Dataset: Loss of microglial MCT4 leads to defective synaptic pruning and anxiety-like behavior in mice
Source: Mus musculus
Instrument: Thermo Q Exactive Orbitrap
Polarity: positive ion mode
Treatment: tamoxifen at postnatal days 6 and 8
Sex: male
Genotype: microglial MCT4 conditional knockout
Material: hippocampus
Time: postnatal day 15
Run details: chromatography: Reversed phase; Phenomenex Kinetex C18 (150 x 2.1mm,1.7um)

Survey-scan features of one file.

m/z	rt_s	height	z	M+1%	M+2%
201.991	83	3.7e4	-	-	-
150.996	83	3.3e4	-	-	-
157.123	83	3.2e4	-	-	-
106.963	83	3.0e4	-	-	-
97.040	83	3.0e4	-	-	-
131.997	83	2.5e4	-	-	-
102.970	83	3.9e5	-	-	-
84.960	83	3.0e5	-	-	-
157.974	83	2.2e5	-	-	-
225.132	83	4.0e4	-	-	-
143.981	83	2.8e4	-	-	-
122.060	83	2.3e4	-	-	-
142.962	83	1.9e5	-	-	-
113.060	83	1.2e5	-	-	-
182.977	83	9.8e4	-	-	-
136.953	83	7.1e4	-	-	-
204.967	83	5.1e4	-	-	-
161.970	83	4.7e4	-	-	-
170.958	83	4.6e4	-	-	-
80.016	83	2.9e4	-	-	-
74.975	83	2.6e4	-	-	-
83.086	83	2.5e4	-	-	-
113.960	84	1.6e5	-	-	-
132.975	84	1.5e5	-	-	-
110.016	84	1.3e5	-	-	-
90.523	84	9.7e4	-	-	-
111.081	84	4.3e4	-	-	-
88.953	84	3.7e4	-	-	-
159.102	84	2.7e4	-	-	-
81.070	84	6.6e4	-	-	-
112.510	84	3.2e4	-	-	-
269.248	84	2.3e4	-	-	-
87.004	84	5.0e5	-	-	-
73.065	84	1.7e5	-	-	-
85.065	84	7.1e4	-	-	-
100.033	85	2.1e5	-	-	-
88.525	85	4.7e4	-	-	-
100.039	85	4.0e4	-	-	-
140.982	85	3.1e4	-	-	-
154.942	85	5.3e4	-	-	-
182.962	85	4.3e4	-	-	-
67.510	85	3.5e4	-	-	-
128.046	85	3.0e4	-	-	-
161.974	85	2.8e4	-	-	-
211.169	85	2.5e4	-	-	-
90.948	85	2.7e5	-	-	-
144.957	85	6.6e4	-	-	-
131.979	85	4.0e4	-	-	-
90.020	85	3.5e4	-	-	-
125.964	85	3.4e4	-	-	-
168.010	85	2.7e4	-	-	-
173.985	86	5.7e4	-	-	-
94.547	86	3.8e4	-	-	-
179.991	86	3.5e4	-	-	-
386.047	86	3.1e4	-	-	-
106.963	86	2.9e4	-	-	-
131.979	86	4.3e4	-	-	-
141.964	86	4.2e4	-	-	-
184.961	86	3.6e4	-	-	-
243.017	86	3.4e4	-	-	-
213.185	86	3.3e4	-	-	-
121.027	86	2.8e4	-	-	-
159.976	86	2.8e4	-	-	-
87.055	86	2.6e4	-	-	-
89.002	86	2.5e4	-	-	-
140.962	86	9.2e4	-	-	-
105.520	86	7.4e4	-	-	-
106.992	86	4.0e4	-	-	-
227.128	86	3.1e4	-	-	-
82.019	87	4.3e4	-	-	-
123.117	87	4.3e4	-	-	-
187.133	87	3.4e4	-	-	-
83.039	87	3.3e4	-	-	-
111.044	87	2.9e4	-	-	-
98.961	87	2.9e4	-	-	-
230.890	87	6.5e4	-	-	-
157.086	87	5.4e4	-	-	-
232.928	87	2.6e4	-	-	-
99.055	88	8.1e4	-	-	-
97.534	88	5.7e4	-	-	-
86.006	88	3.6e4	-	-	-
210.128	88	1.5e5	-	-	-
305.098	88	9.3e4	-	-	-
72.045	88	2.8e4	-	-	-
129.979	89	4.5e5	-	-	-
139.982	89	4.2e5	-	-	-
114.964	89	4.0e5	-	-	-
139.964	89	3.8e5	-	-	-
287.889	89	3.3e5	-	-	-
98.014	89	3.0e5	-	-	-
148.977	89	2.8e5	-	-	-
72.937	89	2.6e5	-	-	-
162.008	89	8.1e4	-	-	-
162.967	89	7.0e4	-	-	-
289.927	89	6.7e4	-	-	-
117.028	89	5.3e4	-	-	-
187.964	89	5.1e4	-	-	-
366.865	89	5.0e4	-	-	-
227.201	89	4.4e4	-	-	-
155.071	89	3.6e4	-	-	-
